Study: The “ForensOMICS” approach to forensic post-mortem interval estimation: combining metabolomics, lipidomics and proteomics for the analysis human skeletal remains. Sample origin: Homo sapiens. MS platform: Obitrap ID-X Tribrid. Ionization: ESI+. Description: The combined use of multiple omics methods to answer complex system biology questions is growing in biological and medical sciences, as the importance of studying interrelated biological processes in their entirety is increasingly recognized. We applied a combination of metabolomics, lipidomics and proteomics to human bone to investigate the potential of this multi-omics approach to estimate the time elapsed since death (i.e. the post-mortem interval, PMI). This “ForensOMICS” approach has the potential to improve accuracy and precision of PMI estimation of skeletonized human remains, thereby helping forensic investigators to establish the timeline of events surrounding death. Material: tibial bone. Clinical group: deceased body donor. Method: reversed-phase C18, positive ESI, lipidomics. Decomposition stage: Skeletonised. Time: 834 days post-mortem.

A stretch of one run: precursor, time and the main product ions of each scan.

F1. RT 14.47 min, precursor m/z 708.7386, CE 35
89.0601:1 227.2025:2 327.0807:4 383.1443:8 439.2074:11 495.2704:20 551.3329:10 607.3962:11 663.4590:20 708.7440:100

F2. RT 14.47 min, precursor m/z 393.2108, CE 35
80.9476:32 120.9650:16 150.0270:16 177.8956:17 230.0360:16 393.2100:100

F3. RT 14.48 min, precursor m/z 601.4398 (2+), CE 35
133.0857:61 134.0890:20 173.4549:33 173.4642:100 177.1120:41 399.6530:18 455.2292:18 634.9380:19 668.6641:19 680.0068:22

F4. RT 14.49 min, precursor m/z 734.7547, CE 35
89.0595:1 133.0857:1 538.5334:1 734.7538:100

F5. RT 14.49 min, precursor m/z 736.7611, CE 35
169.9785:1 206.0576:1 345.7117:1 363.1739:1 493.1111:1 496.1108:1 506.3607:1 516.0657:1 626.5361:1 736.7608:100

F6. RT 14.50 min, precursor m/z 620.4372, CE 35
89.0596:99 121.0646:50 133.0863:69 177.1118:36 268.2848:36 370.7040:35 491.2855:49 522.5281:35 603.4103:69 620.4402:100

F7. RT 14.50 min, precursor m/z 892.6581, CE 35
210.7708:79 247.9806:82 290.3413:80 304.1845:84 374.4250:100 379.4537:81 397.2333:82 457.4306:92 598.6935:82 810.4177:90

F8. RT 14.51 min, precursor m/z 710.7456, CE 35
87.0441:1 89.0599:3 133.0860:2 496.2690:1 497.2714:2 553.3333:1 609.3972:2 665.4610:2 707.2746:1 710.7451:100

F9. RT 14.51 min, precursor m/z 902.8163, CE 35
133.0861:17 199.9919:13 216.2128:13 308.0535:12 310.9985:11 490.7080:11 517.3303:13 557.8817:12 603.5342:100 833.6911:12

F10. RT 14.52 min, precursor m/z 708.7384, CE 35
327.0790:1 383.1422:1 439.2044:2 495.2669:4 512.5200:1 551.3287:2 607.3909:2 663.4540:3 708.7378:100

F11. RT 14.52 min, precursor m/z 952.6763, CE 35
122.1182:56 151.9083:72 269.8950:99 346.8319:97 367.0339:99 391.8694:95 550.3965:85 759.5695:100

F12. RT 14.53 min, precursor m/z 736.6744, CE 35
85.9770:1 88.1011:2 97.9233:2 104.9669:2 164.1746:3 244.2885:4 306.7128:3 315.7028:3 374.0722:3 736.6761:100

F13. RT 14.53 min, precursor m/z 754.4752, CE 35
133.0860:94 172.2081:80 196.8310:83 207.1960:87 236.2110:86 293.9666:99 304.9153:93 359.4224:100 416.1864:94 513.8517:93

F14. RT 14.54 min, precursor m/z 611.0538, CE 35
89.0594:100 93.0980:66 170.7881:72 188.0714:69 398.4811:65 468.3422:65 498.7057:69

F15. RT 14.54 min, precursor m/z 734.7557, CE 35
89.0594:1 133.0856:1 177.1122:1 524.5203:1 538.5350:1 734.7536:100

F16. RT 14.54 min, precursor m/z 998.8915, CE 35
107.9647:17 114.8580:24 121.1432:18 469.8472:30 529.4797:42 906.1425:32 981.8782:100

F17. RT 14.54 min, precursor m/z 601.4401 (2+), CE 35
133.0857:45 134.0896:10 173.4586:100 173.4679:21 177.1119:20 215.4394:9 417.2587:13 550.7210:11 740.8080:12 903.7452:11

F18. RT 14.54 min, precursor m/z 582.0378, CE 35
83.0584:34 89.0596:100 133.0860:46 151.8486:36 282.2798:47 314.2906:46 416.2832:36 500.5956:41

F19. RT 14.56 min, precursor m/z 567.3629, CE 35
89.0595:100 119.9537:38 123.1057:38 133.0858:66 377.2537:34 421.3465:38

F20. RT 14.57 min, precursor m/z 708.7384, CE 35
327.0783:1 383.1421:1 439.2045:1 495.2668:2 512.5197:1 551.3294:1 607.3914:1 663.4539:2 708.7377:100

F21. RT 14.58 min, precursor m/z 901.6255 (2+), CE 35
147.3490:6 147.3588:13 147.3684:5 147.3786:7 173.4621:28 265.2522:9 342.3863:4 439.2908:5 603.5342:100 761.0755:4

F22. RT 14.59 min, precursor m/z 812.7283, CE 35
93.8683:2 101.8763:2 109.1193:2 138.8966:3 181.9381:4 201.1637:3 529.4033:7 736.4001:4 795.6998:38 812.7269:100

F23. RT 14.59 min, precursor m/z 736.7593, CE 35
97.8876:1 113.0923:2 200.1674:3 208.2511:3 245.9126:3 261.1783:3 278.7076:2 431.3022:2 640.5321:3 736.7596:100

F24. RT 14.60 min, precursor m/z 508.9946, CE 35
71.0854:71 88.9679:34 89.0595:100 98.0646:31 113.0698:32 127.8690:36 133.0861:70 377.0256:33 388.7692:37 401.1890:31

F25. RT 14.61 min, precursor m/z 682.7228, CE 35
89.0595:1 133.0856:1 682.7220:100

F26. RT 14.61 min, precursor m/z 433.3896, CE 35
74.0452:58 89.0596:100 131.9254:45 133.0857:59 198.0063:47 241.1503:54 244.2188:46 334.6552:55 337.3871:58 412.1320:53

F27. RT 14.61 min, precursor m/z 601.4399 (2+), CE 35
133.0857:32 134.0895:10 173.4589:100 173.4681:13 177.1124:12 199.1238:11 208.0512:10 357.7235:10 417.2584:14 431.9742:12

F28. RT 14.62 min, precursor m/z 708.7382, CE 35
327.0791:1 383.1419:1 439.2041:2 495.2669:3 551.3287:2 607.3916:2 663.4539:3 708.7377:100

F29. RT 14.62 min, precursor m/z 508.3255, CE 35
85.1011:49 89.0596:100 117.0911:30 124.8628:30 133.0862:33 239.1495:27 294.7531:31 491.4312:68 500.5053:30 504.5186:30

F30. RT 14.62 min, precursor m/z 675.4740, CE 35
83.8686:73 89.0598:100 125.1022:63 133.0861:89 465.9805:81 580.0816:74

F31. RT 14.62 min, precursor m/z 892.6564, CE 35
119.0797:45 123.1125:30 154.9729:33 158.9791:39 161.1579:33 213.1973:41 461.8877:50 591.5693:58 593.5880:100 619.5939:59

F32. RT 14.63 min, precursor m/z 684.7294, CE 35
89.0595:1 133.0859:1 429.0884:1 667.5344:1 684.7291:100

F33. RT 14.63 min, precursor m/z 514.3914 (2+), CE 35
133.0857:100 173.4573:76 173.4666:29 177.1120:57 221.1365:15 327.2018:18 328.2047:33 329.2071:29 497.3961:30 743.2797:15

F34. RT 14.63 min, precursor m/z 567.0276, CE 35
89.0595:100 133.0864:61 180.1310:50 230.8853:57 516.7766:53

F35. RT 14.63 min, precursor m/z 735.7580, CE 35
108.9288:1 127.8486:2 199.1266:2 212.1808:3 213.1251:2 248.0531:2 463.1193:2 492.2752:2 676.9261:3 735.7570:100

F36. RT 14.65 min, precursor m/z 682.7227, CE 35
89.0595:1 133.0857:1 682.7225:100

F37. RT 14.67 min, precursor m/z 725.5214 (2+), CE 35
133.0857:68 134.0890:16 173.4570:100 173.4668:46 177.1120:28 221.1383:18 378.3892:14 517.6385:15 718.0128:21 1233.1680:15

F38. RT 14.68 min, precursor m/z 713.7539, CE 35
89.0598:2 104.9756:2 151.9902:2 162.0135:2 178.9058:2 355.0705:2 543.6382:2 603.4147:2 651.7466:2 713.7539:100

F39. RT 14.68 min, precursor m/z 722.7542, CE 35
103.0390:1 144.0644:1 147.9856:1 182.9511:1 183.0773:1 247.0320:1 481.8930:1 566.1473:1 663.4543:1 722.7542:100

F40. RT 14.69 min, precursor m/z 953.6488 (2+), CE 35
173.4547:26 173.4638:100 223.8515:14 285.9318:14 492.4812:18 573.8644:16 719.1567:18 903.0013:15 1374.8896:16 1456.7222:18

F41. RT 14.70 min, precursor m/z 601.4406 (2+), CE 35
133.0857:23 173.4604:100 177.1117:8 404.3218:6 440.4214:6 472.3399:6 713.7139:5 936.8872:6 1109.6566:6 1169.5670:6

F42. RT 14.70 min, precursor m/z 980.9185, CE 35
159.1872:61 174.8429:67 288.0767:82 298.7987:85 306.9456:68 403.3350:100 441.4496:82 463.3960:80 474.9896:76 744.4241:73

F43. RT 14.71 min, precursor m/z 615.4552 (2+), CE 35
133.0857:20 173.4593:100 406.3783:12 617.4106:28 617.4952:12 617.5786:17 657.0859:12 922.4429:12 1019.5240:11 1213.1505:11

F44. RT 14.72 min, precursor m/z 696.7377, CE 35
89.0597:2 198.1840:1 432.7874:1 600.9076:1 606.0709:1 625.5376:1 696.7380:100

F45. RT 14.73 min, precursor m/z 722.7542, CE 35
138.0925:1 361.4189:1 495.2669:1 607.3925:1 617.0587:1 636.0381:1 663.4540:2 722.7541:100

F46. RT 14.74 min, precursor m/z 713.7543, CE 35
89.0597:3 207.1140:3 307.6746:3 341.2877:4 356.0736:4 382.8095:3 468.2508:3 470.6797:3 566.8649:3 713.7532:100

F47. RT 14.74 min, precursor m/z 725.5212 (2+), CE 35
133.0857:41 134.0890:7 173.4620:100 177.1118:17 200.1712:7 246.3874:7 385.3699:7 632.0541:7 869.8672:7 1249.4231:7

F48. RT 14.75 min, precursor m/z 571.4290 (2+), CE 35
133.0857:63 173.4614:100 177.1121:41 371.2276:25 372.2324:22 373.2336:19 555.4348:18 573.3643:63 804.1681:14 832.8304:14

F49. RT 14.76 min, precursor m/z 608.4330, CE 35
87.8939:38 89.0596:100 118.9861:32 133.0857:81 186.1606:32 268.0532:34 296.6880:30 417.0519:39

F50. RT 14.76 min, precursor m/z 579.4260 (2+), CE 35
113.7958:6 133.0857:21 138.0342:8 166.9813:9 173.4615:100 186.9470:7 717.4911:11 924.2873:11 1079.4917:10

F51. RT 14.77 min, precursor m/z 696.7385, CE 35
492.0187:1 572.3486:1 696.7378:100

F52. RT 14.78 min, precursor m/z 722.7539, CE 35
133.0945:1 171.8154:1 307.8261:1 570.8660:1 648.3036:1 722.7540:100

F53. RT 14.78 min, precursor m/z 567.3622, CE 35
89.0595:100 133.0857:77 225.0466:54 326.2401:57 329.3441:63 369.9339:68

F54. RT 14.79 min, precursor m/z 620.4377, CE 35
87.0440:27 89.0596:45 133.0858:62 177.1128:23 227.2007:40 233.1892:32 339.6602:22 347.0286:23 603.4092:57 620.4402:100

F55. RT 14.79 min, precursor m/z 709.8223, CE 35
89.0600:14 133.0868:17 383.1453:21 384.1464:14 440.2110:34 495.2717:31 496.2738:67 552.3366:41 608.3997:72 664.4631:100

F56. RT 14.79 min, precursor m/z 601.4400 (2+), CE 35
127.5296:10 133.0857:67 134.0893:11 140.6560:10 156.0158:12 173.4609:100 268.0503:14 417.2608:24 986.0009:15 1044.9601:16

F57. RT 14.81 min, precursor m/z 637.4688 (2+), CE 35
133.0862:26 147.3447:39 147.3549:65 147.3644:35 173.4565:100 173.4661:75 299.0613:44 455.4966:28 639.6656:28 945.5878:28

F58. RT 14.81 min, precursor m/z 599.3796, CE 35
89.0597:100 106.0315:36 110.0268:41 133.0858:91 516.4044:46

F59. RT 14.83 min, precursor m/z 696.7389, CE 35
146.0391:1 457.2578:1 696.7382:100

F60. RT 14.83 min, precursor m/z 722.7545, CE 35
276.1378:1 439.2023:1 495.2647:1 652.7314:1 663.4565:1 722.7540:100

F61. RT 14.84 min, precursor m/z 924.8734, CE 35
133.0860:100 283.3408:53 369.3523:89 371.3671:61 405.1696:54 432.6840:69 465.8132:57 507.8315:51 562.4771:66 748.2325:56

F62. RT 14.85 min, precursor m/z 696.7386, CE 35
84.1071:79 84.9021:83 89.0601:81 89.9854:78 107.9141:76 162.8195:100 284.0539:82 342.1013:88 393.3510:89 680.5108:100

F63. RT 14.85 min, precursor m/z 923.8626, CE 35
133.0857:100 166.8129:22 177.1125:26 200.1731:21 369.3529:40 487.8566:27 523.9180:26 620.8275:24 636.5294:24 674.6002:28

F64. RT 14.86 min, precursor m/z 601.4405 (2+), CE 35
133.0858:96 173.4560:69 173.4653:100 177.1117:38 276.3823:33 415.2564:41 438.0985:28 640.1856:29 802.1875:27 1013.7634:28

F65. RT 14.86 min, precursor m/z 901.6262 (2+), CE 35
147.3460:12 147.3556:27 147.3656:24 147.3749:12 173.4565:35 173.4656:25 195.5997:10 603.5344:100 605.5536:11 646.5639:10

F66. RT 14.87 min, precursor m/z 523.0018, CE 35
73.0423:46 86.1148:45 89.0596:100 104.9650:42 144.8534:42 149.1589:39 209.1648:39 489.4924:42 502.8624:44 509.1451:44

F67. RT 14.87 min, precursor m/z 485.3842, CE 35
89.0595:100 133.0858:85 138.1406:42 168.8656:44 181.0717:42

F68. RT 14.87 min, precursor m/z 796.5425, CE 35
139.1795:21 218.9658:29 227.2008:45 291.1475:34 304.1475:25 331.7989:26 523.4717:100 551.5048:31 587.2669:25 664.7996:30

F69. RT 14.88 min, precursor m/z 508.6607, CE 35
75.9588:28 89.0596:100 133.0860:90 152.0607:29 258.8444:32 373.0221:30 491.4321:37

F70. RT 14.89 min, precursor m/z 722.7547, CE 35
129.1616:2 143.1800:2 360.2517:2 377.3238:2 423.0797:2 495.2690:2 608.9757:2 722.7535:100

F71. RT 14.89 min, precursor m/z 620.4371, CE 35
89.0596:83 121.0647:63 133.0860:79 139.9763:38 227.2009:41 233.1906:40 284.7361:41 603.4106:89 617.6346:38 620.4422:100

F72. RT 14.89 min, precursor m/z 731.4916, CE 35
127.9563:71 177.1133:100 220.8349:70 396.0194:73 446.2821:86

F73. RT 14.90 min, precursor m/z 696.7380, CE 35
183.8995:1 184.1948:1 204.1954:1 397.9893:1 421.1110:1 696.7378:100

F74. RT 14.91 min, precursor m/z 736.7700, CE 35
130.1357:1 153.8483:1 183.8267:1 205.0996:1 265.9267:1 348.8843:1 736.7692:100

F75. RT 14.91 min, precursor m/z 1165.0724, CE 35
181.2158:74 220.2074:75 249.3012:82 313.2663:79 321.3170:88 375.4533:86 394.9680:100 662.4904:83 702.8669:96 719.2311:89

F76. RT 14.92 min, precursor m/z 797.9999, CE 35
89.0596:55 109.0306:36 115.1288:43 133.0859:90 144.0338:48 227.2018:57 269.8577:63 318.8365:62 524.4763:100 631.4071:67

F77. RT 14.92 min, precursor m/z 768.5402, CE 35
189.9742:76 303.2870:100 317.9167:80 325.9091:92 335.0018:89 360.8394:97 377.1792:80 476.5486:98 624.4388:86 650.0728:92

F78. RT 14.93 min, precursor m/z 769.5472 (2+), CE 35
133.0857:100 173.4619:95 177.1119:42 221.1380:33 243.1510:10 353.2172:16 761.5330:10 769.5444:15 1004.6115:10 1212.8740:9

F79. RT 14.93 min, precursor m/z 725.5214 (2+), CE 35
133.0858:49 173.4597:100 177.1117:18 221.1383:9 702.6180:9 820.8232:10 951.4167:9 1033.6178:9 1248.5759:10 1333.9539:10

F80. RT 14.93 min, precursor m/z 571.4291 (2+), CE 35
133.0858:100 134.0891:23 173.4560:90 173.4656:97 177.1122:33 371.2274:40 372.2325:21 373.2346:24 555.4361:39 573.3630:86

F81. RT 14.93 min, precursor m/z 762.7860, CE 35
133.0857:1 137.1723:1 188.0797:1 229.2132:1 292.3632:1 355.7780:1 436.8211:1 566.5673:1 690.6625:1 762.7849:100

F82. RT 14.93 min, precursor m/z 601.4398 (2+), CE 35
133.0858:54 147.3521:26 147.3621:44 147.3720:18 147.3816:16 173.4615:100 177.1122:27 221.1375:21 417.2601:17 585.4482:22

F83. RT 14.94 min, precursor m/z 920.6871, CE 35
133.0854:88 212.2465:99 261.7061:89 398.7027:96 559.8577:100 573.6786:96 606.6237:100

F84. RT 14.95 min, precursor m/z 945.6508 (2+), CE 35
173.4628:100 381.6140:6 415.9362:7 424.6586:6 842.6375:7 1036.1250:8 1089.2681:7 1102.0156:6 1466.9158:7 1663.3091:7

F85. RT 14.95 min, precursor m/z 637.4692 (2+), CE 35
133.0858:11 173.4542:30 173.4636:100 300.0624:17 313.0025:12 344.0307:13 507.9387:12 545.2134:15 639.5423:12 639.6627:24

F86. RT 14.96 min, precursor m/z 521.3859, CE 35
89.0595:94 89.9189:51 97.0494:47 104.9954:50 105.0697:100 212.1253:44 266.9915:43 309.8971:52

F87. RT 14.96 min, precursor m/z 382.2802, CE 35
90.9172:74 115.0753:100 117.0177:81 132.1647:71

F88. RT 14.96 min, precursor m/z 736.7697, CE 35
182.9635:1 192.0308:1 202.7802:1 203.9412:1 309.9185:1 537.3571:1 577.0508:1 734.7498:1 736.7693:100

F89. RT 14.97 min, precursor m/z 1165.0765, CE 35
229.0592:77 280.1315:75 358.9995:77 436.2679:78 692.6057:86 695.1660:82 714.2935:89 883.3513:97 970.9161:87 1126.6144:100

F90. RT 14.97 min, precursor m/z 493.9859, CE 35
74.0963:51 87.0438:44 89.0596:100 92.0551:44 195.8790:40 282.1558:45 283.2635:69 420.9146:45 439.1070:44

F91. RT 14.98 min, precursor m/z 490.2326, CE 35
89.0596:84 149.0446:51 161.0414:48 162.0947:57 223.0638:54 254.8907:56 355.0695:100 371.1028:61 419.3247:51 458.1745:50

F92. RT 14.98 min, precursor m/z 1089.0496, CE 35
106.0554:39 142.0315:47 242.2057:64 247.2408:79 283.2639:100 302.3457:74 592.0775:69 911.0928:71 1024.0883:76

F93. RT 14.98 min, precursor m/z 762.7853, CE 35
84.7556:2 173.4601:7 493.0281:1 566.5629:1 762.7850:100

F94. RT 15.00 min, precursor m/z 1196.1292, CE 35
115.8624:71 158.1462:70 161.0437:75 206.8471:71 237.9703:66 308.3451:80 485.3604:74 541.5284:81 803.0433:98 1129.9917:100
